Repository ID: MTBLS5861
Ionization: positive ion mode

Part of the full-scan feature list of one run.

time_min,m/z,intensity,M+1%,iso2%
8.61,393.3174,7.5e4,-,-
8.61,708.4962,7.1e4,54,24
8.61,592.4738,7.1e4,46,-
8.61,620.4747,6.5e4,-,-
8.61,326.3069,3.9e4,-,-
8.61,576.4420,3.0e4,-,-
8.61,792.5423,2.9e4,73,-
8.61,386.4013,2.8e4,-,-
8.61,187.1086,2.8e4,-,-
8.61,901.5565,2.4e4,76,-
8.61,788.5794,2.3e4,-,-
8.61,508.4382,2.3e4,-,-
8.64,523.4748,1.5e5,46,31
8.64,216.0642,1.5e5,-,-
8.64,522.3950,1.3e5,31,-
8.64,540.4659,1.1e5,52,18
8.64,685.5494,6.3e4,50,32
8.64,198.0534,6.0e4,-,-
8.64,649.4822,4.7e4,-,-
8.64,432.4227,3.3e4,-,-
8.64,895.5519,3.1e4,65,-
8.64,862.6007,2.6e4,-,-
8.64,602.5024,2.5e4,-,-
8.64,805.5664,2.5e4,-,-
8.64,547.4726,2.5e4,-,-
8.64,578.4672,2.4e4,-,-
8.64,718.6019,2.4e4,-,-
8.64,823.5732,2.3e4,-,-
8.66,660.4638,1.8e5,41,12
8.66,552.4057,9.5e4,50,-
8.66,550.5226,8.4e4,42,-
8.66,506.4002,6.2e4,-,-
8.66,563.4858,4.7e4,51,-
8.66,440.4107,4.7e4,-,-
8.66,489.4079,4.7e4,-,-
8.66,534.3949,4.5e4,-,-
8.66,673.5281,3.4e4,52,-
8.66,661.5329,3.3e4,-,-
8.66,640.5017,2.7e4,-,-
8.69,693.5585,1.6e5,44,15
8.69,512.4705,1.4e5,36,-
8.69,650.5157,7.9e4,-,-
8.69,659.4910,6.2e4,-,-
8.69,434.4022,5.4e4,30,-
8.69,481.4316,4.5e4,-,-
8.69,490.4265,4.4e4,41,-
8.69,520.4393,4.1e4,-,-
8.69,849.5586,3.8e4,-,-
8.69,550.4290,3.1e4,-,-
8.69,622.4489,2.7e4,-,-
8.69,870.6226,2.5e4,-,-
8.72,552.6032,1.5e5,29,-
8.72,552.6854,1.4e5,-,-
8.72,429.4328,1.2e5,-,-
8.72,774.5784,1.1e5,49,-
8.72,570.5489,1.1e5,41,-
8.72,1118.5320,9.5e4,73,29
8.72,834.5514,7.8e4,60,-
8.72,165.0915,7.6e4,-,-
8.72,651.5187,6.1e4,50,25
8.72,553.5801,5.9e4,-,-
8.72,564.5381,5.7e4,40,-
8.72,421.3851,5.6e4,-,-
8.72,1159.5591,5.2e4,71,-
8.72,268.2649,4.0e4,-,-
8.72,439.3960,3.8e4,-,-
8.72,736.5635,3.7e4,63,-
8.72,794.5587,3.6e4,60,-
8.72,358.2430,3.3e4,-,-
8.72,698.5165,2.3e4,71,-
8.75,663.4961,1.9e5,42,15
8.75,534.5275,1.7e5,38,11
8.75,573.4906,1.4e5,48,-
8.75,294.2448,1.1e5,22,-
8.75,839.6688,5.8e4,58,-
8.75,826.5430,4.7e4,72,-
8.75,716.5268,3.2e4,-,-
8.75,489.4451,3.1e4,-,-
8.75,679.4693,3.1e4,-,-
8.75,364.3596,2.6e4,-,-
8.75,851.5232,2.5e4,-,-
8.75,738.5096,2.5e4,65,-
8.75,717.5412,2.4e4,-,-
8.75,536.4715,2.3e4,-,-
8.78,185.1180,1.6e5,-,-
8.78,632.4960,1.0e5,45,-
8.78,532.4392,8.5e4,40,-
8.78,397.3489,7.8e4,32,-
8.78,614.4869,6.5e4,-,-
8.78,315.2545,5.9e4,-,-
8.78,490.4633,5.8e4,-,-
8.78,330.2659,4.6e4,-,-
8.78,410.4052,3.9e4,39,-
8.78,871.5499,3.5e4,57,-
8.78,647.5279,3.4e4,-,-
8.78,297.2444,2.6e4,-,-
8.78,850.2556,2.5e4,-,-
8.78,801.5955,2.5e4,-,-
8.80,590.4823,1.1e5,60,44
8.80,1184.5221,1.1e5,81,-
8.80,312.2551,1.1e5,-,-
8.80,905.5830,8.9e4,61,24
8.80,1225.5483,6.7e4,82,-
8.80,613.4862,4.9e4,-,-
8.80,377.3434,3.7e4,-,-
8.80,649.5126,2.8e4,-,-
8.80,690.5552,2.3e4,-,-
8.83,512.2003,1.4e5,23,-
8.83,596.4132,9.9e4,43,-
8.83,478.4891,8.0e4,33,-
8.83,608.5370,6.7e4,38,-
8.83,340.3592,6.1e4,-,-
8.83,562.4286,5.7e4,45,-
8.83,478.5176,5.2e4,-,-
8.83,608.5691,4.7e4,-,-
8.83,576.4638,4.5e4,-,-
8.83,616.4743,4.5e4,-,-
8.83,580.4741,4.1e4,-,-
8.83,612.5339,3.7e4,59,-
8.83,104.1073,2.9e4,-,-
8.83,610.5576,2.6e4,-,-
8.83,557.2669,2.3e4,-,-
8.86,590.4613,1.9e5,-,-
8.86,366.3752,8.6e4,-,-
8.86,897.5682,5.1e4,54,36
8.86,497.4623,3.1e4,-,-
8.86,707.5742,3.0e4,69,-
8.86,581.4771,2.6e4,-,-
8.86,534.4554,2.5e4,-,-
8.89,713.5826,1.7e5,45,17
8.89,383.3329,1.0e5,30,-
8.89,204.0876,6.4e4,-,-
8.89,752.5275,6.2e4,62,-
8.89,826.5854,6.2e4,53,35
8.89,384.3960,4.9e4,-,-
8.89,621.4721,3.7e4,-,-
8.89,598.5028,2.5e4,-,-
8.89,879.5577,2.5e4,-,-
8.89,584.5613,2.4e4,-,-
8.91,548.4106,1.6e5,35,10
8.91,447.3860,1.1e5,33,-
8.91,308.2601,9.1e4,26,-
8.91,425.4009,4.3e4,38,-
8.91,664.5247,3.8e4,-,-
8.91,693.4849,3.5e4,-,-
8.91,458.4227,3.0e4,-,-
8.91,749.5740,2.4e4,-,-
8.91,713.5033,2.3e4,-,-
8.94,474.4333,1.3e5,38,-
8.94,575.4340,1.1e5,49,-
8.94,750.5744,1.0e5,-,-
8.94,177.0553,8.3e4,-,-
8.94,714.5088,6.4e4,47,-
8.94,300.2914,6.0e4,-,-
8.94,464.4484,4.7e4,-,-
8.94,517.4653,4.2e4,49,-
8.94,711.4946,3.7e4,58,-
8.94,695.5286,3.2e4,-,-
8.94,722.5016,2.8e4,-,-
8.94,868.5901,2.7e4,-,-
8.94,465.4517,2.5e4,-,-
8.94,357.2810,2.4e4,-,-
8.97,665.5268,1.6e5,44,15
8.97,852.5588,1.2e5,54,-
8.97,326.2707,7.7e4,-,-
8.97,710.4799,3.9e4,-,-
8.97,567.4906,3.8e4,-,-
8.97,550.4892,3.8e4,-,-
8.97,540.5150,3.7e4,34,-
8.97,628.5794,3.2e4,-,-
8.97,535.4710,2.9e4,-,-
8.97,492.4819,2.8e4,-,-
8.97,492.4443,2.6e4,-,-
8.97,733.5716,2.6e4,-,-
8.97,569.4594,2.5e4,53,-
8.97,686.4795,2.5e4,-,-
8.97,816.6094,2.3e4,-,-
9.00,524.5066,1.5e5,42,-
9.00,570.5099,8.7e4,41,-
9.00,593.5162,8.5e4,-,-
9.00,662.5510,3.8e4,-,-
9.00,439.4647,2.9e4,-,-
9.00,610.4284,2.5e4,-,-
9.00,721.5771,2.5e4,-,-
9.03,495.4438,1.9e5,34,-
9.03,636.4638,1.2e5,40,13
9.03,571.4756,1.1e5,44,-
9.03,308.2965,1.0e5,23,-
9.03,603.5026,8.6e4,-,-
9.03,599.5072,5.8e4,-,-
9.03,508.4392,4.7e4,-,-
9.03,428.4125,4.4e4,-,-
9.03,737.5803,4.3e4,-,-
9.03,661.5479,4.2e4,-,-
9.03,367.3353,4.0e4,-,-
9.03,398.4012,3.8e4,-,-
9.03,620.5276,3.8e4,59,-
9.03,786.5779,3.7e4,77,-
9.03,491.4820,3.5e4,-,-
9.03,738.5805,3.4e4,44,-
